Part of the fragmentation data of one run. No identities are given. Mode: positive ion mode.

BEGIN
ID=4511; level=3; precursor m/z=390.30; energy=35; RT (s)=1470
#m/z | intensidade
381.5202 | 511
373.3434 | 54
372.5717 | 123
363.2566 | 76
360.7867 | 145
340.8588 | 64
325.8380 | 820
316.8091 | 999
307.8620 | 290
263.0191 | 143
260.1690 | 39
245.1501 | 62
227.7943 | 68
226.1750 | 73
211.9034 | 62
194.9673 | 33
163.4901 | 52
148.1164 | 32
END

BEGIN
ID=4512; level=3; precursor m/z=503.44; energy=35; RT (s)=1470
#m/z | intensidade
497.3861 | 28
495.3801 | 186
494.7580 | 999
486.5588 | 139
485.6750 | 53
442.8654 | 31
438.7802 | 58
430.5287 | 27
404.2071 | 55
386.0969 | 23
374.7831 | 88
276.2176 | 152
258.1673 | 35
257.1046 | 29
END

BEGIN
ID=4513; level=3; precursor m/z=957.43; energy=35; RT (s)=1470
#m/z | intensidade
940.3440 | 47
939.5020 | 63
859.5206 | 999
842.3867 | 199
841.4651 | 152
584.3394 | 23
567.3646 | 29
443.1240 | 32
END

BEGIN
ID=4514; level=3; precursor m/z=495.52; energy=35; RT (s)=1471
#m/z | intensidade
487.8911 | 62
486.5970 | 611
478.0211 | 28
475.1849 | 85
472.5269 | 100
452.0562 | 114
430.9815 | 342
423.5723 | 73
422.8582 | 150
421.9775 | 999
413.0230 | 293
391.2617 | 105
378.3994 | 35
364.3901 | 178
356.6437 | 108
355.2325 | 42
263.2939 | 144
262.6091 | 52
END

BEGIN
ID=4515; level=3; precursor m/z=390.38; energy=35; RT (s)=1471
#m/z | intensidade
382.4026 | 151
381.5349 | 529
373.2337 | 37
372.3333 | 164
367.4983 | 106
360.9964 | 92
337.2271 | 41
325.8478 | 530
318.7827 | 41
316.8560 | 999
308.5942 | 63
307.7227 | 175
298.9050 | 38
267.7832 | 66
263.1627 | 195
244.9173 | 38
228.1607 | 32
227.2351 | 46
END

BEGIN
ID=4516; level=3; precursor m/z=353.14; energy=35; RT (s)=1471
#m/z | intensidade
336.2403 | 356
335.1840 | 193
325.3309 | 369
242.0342 | 332
225.0656 | 999
224.2147 | 65
209.1551 | 28
207.0327 | 480
197.1782 | 548
129.1161 | 368
END

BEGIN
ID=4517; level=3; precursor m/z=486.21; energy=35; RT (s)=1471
#m/z | intensidade
469.3912 | 92
468.2365 | 66
425.8617 | 37
415.8232 | 60
353.2104 | 999
262.1860 | 114
244.1116 | 29
227.0175 | 34
END

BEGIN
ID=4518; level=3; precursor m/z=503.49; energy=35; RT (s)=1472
#m/z | intensidade
494.9257 | 999
486.8602 | 23
485.7990 | 57
480.6894 | 25
474.1209 | 36
445.8909 | 21
430.4831 | 43
421.2652 | 47
276.2256 | 35
274.7553 | 56
259.0814 | 38
225.2664 | 50
END

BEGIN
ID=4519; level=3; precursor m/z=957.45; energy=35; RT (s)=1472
#m/z | intensidade
940.4777 | 107
939.5220 | 66
859.5197 | 999
842.5842 | 131
841.3799 | 121
831.2855 | 36
813.4977 | 25
731.5947 | 56
566.2863 | 46
515.2109 | 22
END

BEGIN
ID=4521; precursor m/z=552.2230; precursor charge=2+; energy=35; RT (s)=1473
#m/z | intensidade
958.5096 | 256
957.4324 | 901
830.5843 | 87
829.4724 | 308
701.2545 | 165
700.2343 | 383
683.1984 | 97
602.4809 | 80
543.6318 | 360
535.1495 | 185
503.9775 | 231
503.3646 | 999
495.4225 | 72
494.6912 | 344
485.8367 | 121
479.5446 | 149
404.2618 | 187
275.1818 | 94
END

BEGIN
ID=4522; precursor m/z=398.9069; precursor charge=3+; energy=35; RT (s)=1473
#m/z | intensidade
591.4484 | 38
548.6418 | 999
539.6513 | 324
533.5745 | 31
530.5141 | 44
524.5571 | 267
515.6393 | 107
475.0492 | 866
466.0280 | 194
392.9729 | 69
387.1738 | 492
384.5847 | 33
383.9435 | 55
381.2227 | 65
378.3130 | 35
302.8318 | 34
247.0565 | 59
219.1740 | 61
END

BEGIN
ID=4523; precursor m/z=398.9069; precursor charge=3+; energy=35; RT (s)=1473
#m/z | intensidade
549.0972 | 406
548.4307 | 636
539.6067 | 246
524.9800 | 98
524.3672 | 150
515.6611 | 108
476.0172 | 50
475.1078 | 999
466.2677 | 226
457.2847 | 49
393.0480 | 200
387.1676 | 375
381.1682 | 51
378.0391 | 49
360.1761 | 50
287.0331 | 52
246.9622 | 86
219.1814 | 84
END

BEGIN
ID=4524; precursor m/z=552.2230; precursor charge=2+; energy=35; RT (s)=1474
#m/z | intensidade
959.4557 | 66
958.3968 | 322
957.3899 | 799
830.4253 | 92
829.5312 | 156
828.8726 | 71
701.3399 | 127
700.2480 | 320
681.5759 | 69
543.6616 | 495
535.3890 | 96
534.7413 | 89
504.4150 | 94
503.4669 | 999
495.3787 | 103
494.6939 | 328
404.3675 | 185
386.2259 | 69
END

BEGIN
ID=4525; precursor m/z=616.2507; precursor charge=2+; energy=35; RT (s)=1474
#m/z | intensidade
1086.5225 | 191
1085.4258 | 674
958.5325 | 177
957.3891 | 745
829.3883 | 274
828.1981 | 130
700.2841 | 195
607.5916 | 108
602.5014 | 241
598.7833 | 174
567.9664 | 394
567.3519 | 999
558.7681 | 684
550.4446 | 163
532.2988 | 131
516.4512 | 142
494.3567 | 126
404.2638 | 142
END

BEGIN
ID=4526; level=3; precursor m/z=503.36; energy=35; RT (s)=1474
#m/z | intensidade
495.5034 | 150
494.6671 | 999
489.3703 | 21
486.5683 | 74
485.8129 | 323
477.7446 | 131
472.4379 | 107
456.3579 | 25
439.3317 | 61
431.1214 | 21
430.3171 | 96
413.3021 | 37
404.2920 | 58
386.5652 | 61
275.2083 | 37
258.2818 | 85
241.0719 | 25
223.1416 | 31
END

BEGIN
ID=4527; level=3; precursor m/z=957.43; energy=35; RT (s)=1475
#m/z | intensidade
940.3316 | 46
939.3740 | 125
859.4980 | 999
842.4151 | 176
841.3771 | 231
829.7254 | 39
731.3778 | 28
715.8328 | 25
593.1456 | 25
386.4573 | 23
END

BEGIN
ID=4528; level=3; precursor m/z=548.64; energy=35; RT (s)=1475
#m/z | intensidade
540.5010 | 57
539.5375 | 999
530.5671 | 42
526.6083 | 99
521.5473 | 49
506.1516 | 21
505.4469 | 28
490.2774 | 31
484.1070 | 147
480.2261 | 43
475.1780 | 278
465.8665 | 49
457.2198 | 31
424.5828 | 144
231.1618 | 21
END

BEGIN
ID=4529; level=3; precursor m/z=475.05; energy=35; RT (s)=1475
#m/z | intensidade
469.4131 | 29
466.0000 | 999
457.9656 | 22
456.9698 | 235
453.8200 | 26
453.0383 | 253
425.1472 | 75
424.4779 | 42
414.6978 | 25
410.4144 | 29
401.4193 | 137
392.6982 | 103
383.9551 | 36
379.5244 | 22
341.7823 | 46
327.9360 | 36
282.5226 | 28
230.1883 | 94
END

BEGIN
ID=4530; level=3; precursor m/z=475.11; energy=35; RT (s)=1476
#m/z | intensidade
466.1380 | 999
457.1266 | 88
453.4376 | 68
452.8000 | 82
439.8522 | 45
419.3486 | 36
413.8442 | 154
410.5799 | 315
402.4389 | 86
401.6964 | 511
393.1178 | 62
392.4071 | 191
379.3778 | 54
360.6163 | 98
351.9245 | 36
341.9514 | 71
249.2324 | 45
230.0539 | 260
END

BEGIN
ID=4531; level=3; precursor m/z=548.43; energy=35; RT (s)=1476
#m/z | intensidade
540.7849 | 42
540.0865 | 438
539.4724 | 999
530.7097 | 82
526.7356 | 71
522.1331 | 45
517.6226 | 112
490.5521 | 87
483.9670 | 116
475.2166 | 452
465.9079 | 128
458.0811 | 47
457.3275 | 68
424.6149 | 36
416.2043 | 40
392.8595 | 38
360.3674 | 48
249.2081 | 81
END

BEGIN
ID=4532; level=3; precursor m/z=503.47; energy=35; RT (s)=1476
#m/z | intensidade
498.6892 | 84
495.4375 | 46
494.7686 | 999
486.4706 | 165
485.8340 | 761
485.2169 | 32
481.2181 | 110
439.4850 | 44
430.5070 | 111
416.6483 | 38
405.2929 | 44
404.4203 | 83
391.7637 | 21
388.4181 | 36
275.1942 | 29
147.1430 | 26
END

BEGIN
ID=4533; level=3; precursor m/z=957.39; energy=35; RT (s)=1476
#m/z | intensidade
940.5005 | 61
939.3723 | 37
859.5412 | 999
842.3710 | 150
841.3681 | 50
602.4895 | 26
567.3969 | 29
554.3318 | 25
404.4935 | 25
387.2375 | 34
END

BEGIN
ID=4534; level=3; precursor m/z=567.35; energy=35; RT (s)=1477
#m/z | intensidade
559.9553 | 51
559.3517 | 72
558.6845 | 999
552.0012 | 82
550.2176 | 419
540.8602 | 107
515.4117 | 52
514.3096 | 72
502.9548 | 167
494.4588 | 205
485.2603 | 39
404.3676 | 131
276.2265 | 50
275.0550 | 99
258.1774 | 135
257.2871 | 65
241.0360 | 45
230.9600 | 46
END

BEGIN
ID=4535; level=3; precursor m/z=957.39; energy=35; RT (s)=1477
#m/z | intensidade
940.6282 | 189
939.9678 | 37
939.3106 | 89
859.5974 | 999
846.3879 | 33
842.6357 | 194
841.7546 | 129
798.3921 | 62
682.3919 | 37
669.3157 | 20
664.3311 | 21
643.4459 | 20
584.2614 | 39
566.6354 | 24
446.5815 | 92
326.6367 | 23
END

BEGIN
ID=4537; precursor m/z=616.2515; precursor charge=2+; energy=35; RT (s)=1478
#m/z | intensidade
1086.4785 | 114
1085.4330 | 365
958.6688 | 76
957.4946 | 351
829.4798 | 199
828.2491 | 90
700.3785 | 243
607.4921 | 79
602.4380 | 56
599.1160 | 112
567.4554 | 999
559.0082 | 336
558.3614 | 104
532.2702 | 88
514.1844 | 68
404.3318 | 74
403.3068 | 43
275.1366 | 84
END

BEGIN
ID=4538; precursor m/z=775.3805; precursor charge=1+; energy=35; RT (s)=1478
#m/z | intensidade
758.4836 | 84
757.7444 | 138
711.5379 | 70
657.4277 | 72
562.3477 | 119
561.3630 | 144
560.2717 | 935
559.3310 | 999
542.3703 | 705
541.2913 | 745
532.4076 | 65
531.3079 | 57
524.3703 | 99
523.2937 | 187
514.3694 | 55
490.1716 | 51
471.0416 | 74
345.1938 | 49
END

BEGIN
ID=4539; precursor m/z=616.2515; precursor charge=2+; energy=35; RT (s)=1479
#m/z | intensidade
1086.4857 | 188
1085.4258 | 471
958.4067 | 88
957.3996 | 280
829.3192 | 157
828.2675 | 85
700.2560 | 134
607.6315 | 149
599.4926 | 65
598.7234 | 78
567.5504 | 999
559.5083 | 111
558.7916 | 276
543.4191 | 63
532.3254 | 54
404.2206 | 48
386.3172 | 57
275.0122 | 44
END

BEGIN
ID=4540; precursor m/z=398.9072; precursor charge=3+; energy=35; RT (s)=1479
#m/z | intensidade
604.4720 | 58
573.4263 | 46
548.5912 | 999
539.6231 | 356
524.6286 | 322
515.7360 | 133
475.5409 | 271
474.8974 | 873
466.0577 | 268
453.2993 | 42
392.9004 | 74
387.8413 | 33
387.1807 | 441
381.1471 | 70
378.0917 | 42
302.8866 | 36
247.0300 | 96
219.1568 | 86
END

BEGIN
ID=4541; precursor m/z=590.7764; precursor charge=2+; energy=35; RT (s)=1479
#m/z | intensidade
947.5484 | 227
946.5560 | 443
920.4567 | 242
850.4736 | 270
833.7358 | 145
832.4597 | 668
733.3976 | 159
582.5488 | 740
581.7850 | 481
573.4127 | 341
517.3024 | 235
509.5638 | 999
508.6539 | 551
500.1205 | 143
465.2830 | 179
332.1533 | 108
331.2836 | 119
235.1317 | 150
END

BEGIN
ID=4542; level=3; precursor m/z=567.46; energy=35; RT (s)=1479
#m/z | intensidade
558.7452 | 353
550.5163 | 352
549.7530 | 608
532.0816 | 315
514.1111 | 154
502.8726 | 161
494.6089 | 999
491.7869 | 185
485.8063 | 358
477.4087 | 489
473.1071 | 75
463.2610 | 132
455.3725 | 152
403.2717 | 117
276.2949 | 116
259.4645 | 184
240.1894 | 138
211.2186 | 97
END

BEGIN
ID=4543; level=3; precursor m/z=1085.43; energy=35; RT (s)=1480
#m/z | intensidade
1068.4224 | 93
1067.6682 | 125
987.5789 | 999
970.4893 | 202
969.4869 | 140
952.5542 | 38
859.2615 | 27
829.1810 | 33
771.7886 | 40
712.5044 | 35
700.4595 | 31
643.2975 | 27
END

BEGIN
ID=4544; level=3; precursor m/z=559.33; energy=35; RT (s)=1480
#m/z | intensidade
541.2968 | 999
531.4247 | 58
523.3396 | 101
513.4074 | 28
470.1067 | 24
345.1108 | 28
END

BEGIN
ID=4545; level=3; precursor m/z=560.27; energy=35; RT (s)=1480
#m/z | intensidade
542.3190 | 999
541.2984 | 522
532.5512 | 25
531.9402 | 24
524.0897 | 48
523.2783 | 24
514.4073 | 72
470.8275 | 82
428.3301 | 24
425.9817 | 22
412.7092 | 38
398.1675 | 42
396.9771 | 21
346.2803 | 32
345.3259 | 43
END

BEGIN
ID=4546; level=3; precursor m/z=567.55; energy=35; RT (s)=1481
#m/z | intensidade
559.9099 | 78
558.8796 | 999
551.1530 | 100
550.2136 | 438
545.4606 | 40
541.4790 | 100
514.4299 | 50
494.9816 | 60
494.2795 | 310
486.4091 | 73
473.4954 | 87
438.9242 | 52
430.2416 | 52
404.2997 | 38
276.4300 | 82
257.3993 | 40
240.1595 | 76
223.5653 | 54
END

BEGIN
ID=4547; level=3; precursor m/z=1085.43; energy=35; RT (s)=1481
#m/z | intensidade
1068.2722 | 134
1067.3861 | 62
987.5651 | 999
970.5576 | 134
969.7484 | 102
953.1150 | 67
843.9033 | 36
772.0281 | 50
710.9229 | 26
695.6528 | 32
686.3969 | 34
682.6237 | 47
515.3586 | 60
497.0764 | 69
END

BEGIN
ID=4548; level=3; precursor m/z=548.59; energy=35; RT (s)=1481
#m/z | intensidade
539.6011 | 999
531.0733 | 44
530.2725 | 55
523.7603 | 28
517.8524 | 53
495.1729 | 25
486.0917 | 24
484.2744 | 68
480.2663 | 22
475.6544 | 69
474.9283 | 230
466.0552 | 64
457.5190 | 84
453.0707 | 87
424.6856 | 141
415.5325 | 34
231.2192 | 40
221.2644 | 27
END

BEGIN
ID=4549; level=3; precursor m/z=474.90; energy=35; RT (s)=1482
#m/z | intensidade
466.4830 | 470
465.8664 | 854
453.6364 | 107
452.9262 | 999
444.3473 | 485
416.0376 | 49
402.0802 | 348
401.4186 | 764
392.5296 | 200
230.9473 | 67
215.2617 | 98
166.2557 | 49
END

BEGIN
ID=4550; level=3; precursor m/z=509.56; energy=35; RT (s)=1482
#m/z | intensidade
500.9410 | 999
500.2465 | 435
495.4254 | 71
492.0775 | 169
486.5386 | 320
477.5290 | 136
465.9493 | 120
457.4728 | 236
450.3563 | 95
427.2859 | 249
422.4087 | 477
417.7599 | 186
413.3857 | 84
383.8876 | 110
369.7753 | 183
355.5424 | 68
352.4373 | 105
199.1982 | 79
END

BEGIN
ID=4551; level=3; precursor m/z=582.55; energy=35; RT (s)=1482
#m/z | intensidade
573.1565 | 999
569.3256 | 126
565.3039 | 419
564.5942 | 360
559.4584 | 499
556.4205 | 57
555.4113 | 54
528.9753 | 72
517.5901 | 363
516.2306 | 94
508.9613 | 139
500.9904 | 958
500.2595 | 863
422.9055 | 149
390.2987 | 56
342.4566 | 127
332.0620 | 59
330.8463 | 143
END

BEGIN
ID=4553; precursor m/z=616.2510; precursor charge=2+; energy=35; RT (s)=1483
#m/z | intensidade
1086.3864 | 195
1085.4924 | 461
958.5399 | 155
957.5234 | 425
829.3345 | 245
828.2534 | 102
700.2935 | 256
607.4807 | 132
599.0105 | 248
571.3580 | 75
567.4359 | 999
559.4627 | 158
558.6769 | 549
543.4035 | 142
532.2184 | 91
516.3113 | 136
515.5524 | 167
514.2633 | 87
END

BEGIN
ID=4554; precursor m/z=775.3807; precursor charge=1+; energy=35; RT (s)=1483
#m/z | intensidade
758.3135 | 59
757.4484 | 82
656.3354 | 32
562.4097 | 43
561.2996 | 132
560.2617 | 560
559.2892 | 999
542.3804 | 459
541.2711 | 681
532.2843 | 52
531.3297 | 68
524.4147 | 103
523.2645 | 139
514.2918 | 45
513.2773 | 35
491.2672 | 32
490.2834 | 80
345.2141 | 31
END

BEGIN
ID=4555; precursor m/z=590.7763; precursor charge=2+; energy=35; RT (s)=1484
#m/z | intensidade
946.6148 | 331
920.7468 | 146
850.6516 | 207
833.5845 | 279
832.5043 | 438
791.6172 | 163
582.9792 | 274
582.1727 | 999
573.4311 | 382
564.7623 | 197
517.3957 | 142
509.5495 | 722
508.6978 | 514
500.7424 | 159
448.0092 | 136
349.2374 | 153
332.2887 | 176
235.0177 | 146
END

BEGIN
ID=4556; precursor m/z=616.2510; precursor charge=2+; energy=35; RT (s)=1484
#m/z | intensidade
1086.5707 | 215
1085.4265 | 316
958.3145 | 122
957.3933 | 362
830.4532 | 77
829.3919 | 286
828.2288 | 95
700.2993 | 200
607.5912 | 177
602.3817 | 57
598.9437 | 110
567.5426 | 999
559.4168 | 166
558.7113 | 399
532.2454 | 117
514.2994 | 80
403.2876 | 101
257.2282 | 59
END

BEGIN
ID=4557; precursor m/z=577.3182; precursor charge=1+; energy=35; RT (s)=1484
#m/z | intensidade
559.3072 | 154
547.7057 | 21
541.3784 | 148
523.2891 | 49
460.3347 | 999
442.1669 | 416
432.2596 | 46
424.2064 | 286
389.0621 | 33
371.1839 | 50
341.1174 | 27
260.0705 | 25
242.1959 | 22
END

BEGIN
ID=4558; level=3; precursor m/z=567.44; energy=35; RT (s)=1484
#m/z | intensidade
559.5605 | 227
558.6121 | 999
550.0832 | 419
532.4317 | 50
514.1005 | 44
497.2432 | 37
494.3791 | 201
485.8774 | 35
473.4106 | 62
421.9179 | 34
404.2737 | 48
386.4479 | 45
385.2543 | 39
330.9429 | 48
276.3279 | 42
258.1839 | 109
257.4406 | 81
241.0417 | 41
END

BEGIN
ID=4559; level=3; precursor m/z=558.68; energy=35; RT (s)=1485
#m/z | intensidade
550.0518 | 999
542.0424 | 536
541.3395 | 939
473.0756 | 291
429.9459 | 206
421.2792 | 169
405.3926 | 739
387.2822 | 221
342.9413 | 723
241.1143 | 135
227.7431 | 642
END

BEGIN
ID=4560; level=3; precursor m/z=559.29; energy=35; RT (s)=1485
#m/z | intensidade
541.3648 | 999
531.4039 | 62
523.2880 | 86
513.5986 | 34
470.1325 | 24
375.3941 | 32
END

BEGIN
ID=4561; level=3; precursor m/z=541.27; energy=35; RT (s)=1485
#m/z | intensidade
524.2845 | 44
523.4026 | 999
513.4459 | 301
505.3026 | 136
495.3314 | 55
470.1589 | 76
451.9844 | 41
428.1398 | 107
412.1722 | 73
394.1564 | 32
383.3682 | 35
379.3641 | 33
376.9160 | 38
355.2545 | 53
345.2208 | 87
337.5393 | 37
327.1401 | 36
238.0739 | 33
END

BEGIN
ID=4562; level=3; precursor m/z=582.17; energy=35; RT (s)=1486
#m/z | intensidade
573.9593 | 266
573.2606 | 999
565.1310 | 109
518.4114 | 129
517.3019 | 89
508.6724 | 411
503.9667 | 184
501.4350 | 339
500.6807 | 985
491.5453 | 68
490.8403 | 98
464.9216 | 102
442.8245 | 144
394.8724 | 57
390.4996 | 69
384.9734 | 64
332.1596 | 123
233.0506 | 64
END

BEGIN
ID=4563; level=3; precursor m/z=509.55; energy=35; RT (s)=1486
#m/z | intensidade
500.9152 | 999
500.1982 | 259
498.3828 | 44
495.5424 | 168
494.3448 | 64
491.9084 | 228
471.8543 | 244
448.1041 | 188
442.5610 | 38
427.3626 | 239
426.6550 | 409
412.7015 | 229
382.4791 | 99
378.2719 | 31
349.3871 | 97
235.2302 | 376
228.0164 | 26
227.2515 | 153
END

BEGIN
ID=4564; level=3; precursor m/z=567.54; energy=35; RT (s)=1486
#m/z | intensidade
559.4204 | 150
558.5994 | 999
550.8423 | 210
549.9970 | 326
533.4388 | 88
532.4523 | 149
515.3433 | 54
514.0660 | 87
494.9993 | 58
494.3597 | 176
485.8106 | 193
457.3058 | 35
438.9600 | 101
394.6529 | 101
386.3671 | 75
276.1347 | 62
259.8058 | 85
258.0854 | 60
END

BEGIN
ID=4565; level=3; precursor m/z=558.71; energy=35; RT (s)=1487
#m/z | intensidade
550.1696 | 999
541.9933 | 139
541.1006 | 127
533.1094 | 119
529.0300 | 44
514.1447 | 57
498.2708 | 192
494.7477 | 36
486.2916 | 215
477.9389 | 253
468.8204 | 75
455.6055 | 69
405.3795 | 35
387.2803 | 41
374.7938 | 95
368.2053 | 43
276.2078 | 100
241.1749 | 44
END

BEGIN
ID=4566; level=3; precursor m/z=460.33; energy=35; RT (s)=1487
#m/z | intensidade
442.2287 | 999
432.2418 | 110
425.1855 | 37
424.1545 | 538
416.2446 | 22
415.1855 | 36
406.2335 | 46
397.2801 | 36
360.9970 | 59
325.3657 | 25
288.3386 | 25
272.0628 | 88
254.1497 | 32
244.1286 | 27
END

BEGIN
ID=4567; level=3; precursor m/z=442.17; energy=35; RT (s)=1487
#m/z | intensidade
425.2789 | 198
424.1678 | 999
414.0702 | 120
407.2863 | 55
406.2564 | 396
378.2896 | 60
342.8720 | 268
325.1469 | 85
297.3410 | 41
254.3916 | 23
225.1840 | 45
208.2237 | 29
171.2225 | 47
END

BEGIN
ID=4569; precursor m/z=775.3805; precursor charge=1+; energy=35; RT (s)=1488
#m/z | intensidade
757.4663 | 103
739.3376 | 20
656.4551 | 35
561.3486 | 95
559.2568 | 999
541.3122 | 866
531.3190 | 73
523.2856 | 155
513.2814 | 49
490.2468 | 33
452.2679 | 21
345.1390 | 27
END

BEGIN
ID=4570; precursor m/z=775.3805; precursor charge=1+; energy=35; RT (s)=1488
#m/z | intensidade
758.3759 | 54
757.5250 | 55
562.2542 | 45
561.2328 | 119
560.2840 | 376
559.2784 | 999
542.2745 | 337
541.2891 | 818
532.2875 | 44
531.2859 | 62
524.3513 | 87
523.2453 | 119
514.2282 | 38
513.2430 | 32
491.3083 | 25
490.2318 | 73
470.1682 | 27
345.1833 | 29
END

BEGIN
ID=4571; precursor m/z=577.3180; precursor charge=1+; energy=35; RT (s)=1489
#m/z | intensidade
559.3167 | 226
541.2620 | 189
523.4673 | 56
460.1839 | 999
442.2083 | 586
432.2474 | 58
424.2743 | 251
415.1709 | 20
414.2352 | 26
406.2145 | 41
389.2247 | 47
377.3549 | 32
371.1075 | 79
361.1686 | 32
359.0584 | 26
343.1418 | 23
290.1582 | 22
272.0823 | 23
END

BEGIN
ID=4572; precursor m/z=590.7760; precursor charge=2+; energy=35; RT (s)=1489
#m/z | intensidade
947.5700 | 157
946.5837 | 222
920.5075 | 109
850.6591 | 218
833.5880 | 173
832.4213 | 217
791.5405 | 112
733.5303 | 112
582.8964 | 185
582.1784 | 999
573.2775 | 252
518.2440 | 114
517.3168 | 159
509.5771 | 729
508.7322 | 387
500.0516 | 142
465.3375 | 117
332.3701 | 111
END

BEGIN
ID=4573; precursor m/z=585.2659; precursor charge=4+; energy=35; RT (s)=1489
#m/z | intensidade
1976.1780 | 356
1972.1395 | 70
1970.6852 | 85
1942.2252 | 87
1925.2640 | 64
1919.8435 | 50
730.7729 | 263
724.7265 | 999
719.3876 | 49
718.6064 | 200
695.0283 | 48
694.3922 | 71
691.1033 | 288
576.3749 | 97
572.1238 | 654
569.1017 | 58
565.6752 | 254
539.6356 | 65
END

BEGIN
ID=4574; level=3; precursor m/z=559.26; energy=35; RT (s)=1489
#m/z | intensidade
541.3232 | 999
531.3272 | 50
523.3602 | 105
514.2873 | 24
470.3549 | 27
END

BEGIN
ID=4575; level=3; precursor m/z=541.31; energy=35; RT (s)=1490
#m/z | intensidade
524.1750 | 27
523.2819 | 999
513.3535 | 188
505.3872 | 76
496.4850 | 28
495.4072 | 32
478.2065 | 21
470.0528 | 75
452.2160 | 72
428.3599 | 58
412.2222 | 51
357.1291 | 20
355.3123 | 34
345.0328 | 30
338.0219 | 41
327.1365 | 55
268.1807 | 20
250.9202 | 29
END

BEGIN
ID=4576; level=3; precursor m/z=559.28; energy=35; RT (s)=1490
#m/z | intensidade
541.3005 | 999
531.3611 | 82
523.3687 | 114
513.3341 | 26
470.1855 | 38
446.2897 | 20
375.1752 | 22
345.2393 | 29
END

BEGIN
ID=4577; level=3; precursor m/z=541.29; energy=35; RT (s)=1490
#m/z | intensidade
524.5161 | 64
523.2829 | 999
513.2454 | 214
505.4376 | 237
497.3321 | 23
495.2673 | 72
479.3963 | 31
478.3712 | 26
470.1420 | 74
452.2326 | 61
435.1870 | 23
357.0568 | 26
345.2099 | 57
327.4116 | 45
309.6745 | 24
282.2781 | 37
268.1768 | 41
234.2373 | 22
END

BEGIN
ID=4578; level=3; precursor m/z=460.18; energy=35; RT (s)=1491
#m/z | intensidade
442.2687 | 999
432.3663 | 78
425.4522 | 33
424.2819 | 451
416.3352 | 22
415.3073 | 58
414.1510 | 22
407.4207 | 21
406.2870 | 30
397.1071 | 25
361.0600 | 62
343.3690 | 22
341.3240 | 35
272.1702 | 25
254.1880 | 30
END

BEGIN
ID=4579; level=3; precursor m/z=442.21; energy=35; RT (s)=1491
#m/z | intensidade
425.1594 | 140
424.2298 | 999
414.2377 | 24
406.9109 | 75
406.1027 | 182
398.4222 | 31
397.1027 | 150
396.3835 | 114
379.3765 | 35
343.0150 | 506
341.0566 | 55
325.1615 | 68
324.4892 | 31
289.8626 | 30
272.1525 | 115
254.3115 | 110
183.1418 | 23
170.8371 | 54
END

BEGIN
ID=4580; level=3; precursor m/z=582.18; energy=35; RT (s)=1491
#m/z | intensidade
573.4542 | 538
568.8547 | 226
565.1915 | 144
564.4313 | 223
547.1963 | 147
542.4540 | 95
518.1730 | 246
509.1393 | 279
501.9620 | 81
500.8251 | 999
499.6275 | 148
491.7087 | 308
485.9654 | 149
459.8655 | 159
430.8256 | 246
402.7183 | 141
390.2971 | 115
260.9496 | 97
END

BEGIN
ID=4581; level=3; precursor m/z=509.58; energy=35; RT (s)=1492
#m/z | intensidade
502.5303 | 83
501.7006 | 209
500.7988 | 809
500.1569 | 999
495.1220 | 179
491.6979 | 398
490.8414 | 186
475.4311 | 64
430.7082 | 56
426.9255 | 257
413.2133 | 68
412.5533 | 126
410.3334 | 225
379.9702 | 88
355.4542 | 83
349.3670 | 76
331.5105 | 61
245.1877 | 123
END

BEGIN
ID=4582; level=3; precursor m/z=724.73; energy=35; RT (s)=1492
#m/z | intensidade
713.2441 | 329
712.5547 | 999
709.7430 | 243
707.8357 | 289
707.1865 | 519
701.0873 | 133
687.9523 | 238
676.2183 | 267
675.4826 | 300
669.9918 | 273
652.4011 | 258
646.6994 | 380
645.0811 | 210
639.5024 | 301
632.7859 | 179
622.7242 | 241
569.3984 | 101
391.2103 | 99
END

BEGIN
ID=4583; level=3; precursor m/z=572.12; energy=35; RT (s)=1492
#m/z | intensidade
563.7269 | 124
560.4664 | 999
548.8133 | 545
535.7552 | 281
513.3752 | 192
512.1207 | 321
475.5672 | 55
415.3088 | 61
381.0110 | 261
317.4323 | 172
END

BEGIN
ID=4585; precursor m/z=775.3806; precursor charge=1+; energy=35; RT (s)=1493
#m/z | intensidade
757.4238 | 88
561.3206 | 144
559.2676 | 999
541.2943 | 863
531.3827 | 73
523.2783 | 151
513.3514 | 39
505.3042 | 25
490.2470 | 29
470.2641 | 29
452.1099 | 24
345.1358 | 25
END

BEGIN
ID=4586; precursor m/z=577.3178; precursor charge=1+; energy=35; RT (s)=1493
#m/z | intensidade
559.2819 | 215
541.3676 | 208
523.3307 | 55
460.1887 | 999
442.1630 | 587
432.3472 | 76
424.2006 | 289
414.2610 | 23
406.2321 | 36
389.1923 | 63
377.2170 | 47
371.2023 | 71
361.1376 | 34
359.2587 | 29
343.0445 | 25
END

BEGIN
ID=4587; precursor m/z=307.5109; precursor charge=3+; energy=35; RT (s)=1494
#m/z | intensidade
411.4743 | 999
403.5787 | 34
402.8032 | 75
337.8775 | 371
329.3314 | 60
296.0624 | 41
286.6819 | 24
247.1544 | 53
219.1282 | 31
END

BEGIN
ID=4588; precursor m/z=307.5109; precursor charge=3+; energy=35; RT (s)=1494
#m/z | intensidade
412.3474 | 99
411.5178 | 999
403.8530 | 36
402.9271 | 127
337.9001 | 434
329.1931 | 59
301.9473 | 65
295.9944 | 64
286.7727 | 29
247.0021 | 85
219.0782 | 52
END

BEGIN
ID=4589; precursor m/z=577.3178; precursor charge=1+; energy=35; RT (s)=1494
#m/z | intensidade
560.3585 | 54
559.2769 | 195
542.3493 | 56
541.3201 | 129
524.2266 | 21
523.1942 | 43
461.2238 | 205
460.2319 | 999
443.2119 | 82
442.1760 | 420
432.3304 | 64
425.1442 | 51
424.2143 | 186
389.2135 | 68
377.2604 | 45
371.2410 | 55
361.1209 | 24
343.0475 | 27
END

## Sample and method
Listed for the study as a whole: food metagenome, blank sample
Mass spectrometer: LTQ-FT (Thermo Fisher Scientific)
Sample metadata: food: Yogurt; organism: food metagenome
Data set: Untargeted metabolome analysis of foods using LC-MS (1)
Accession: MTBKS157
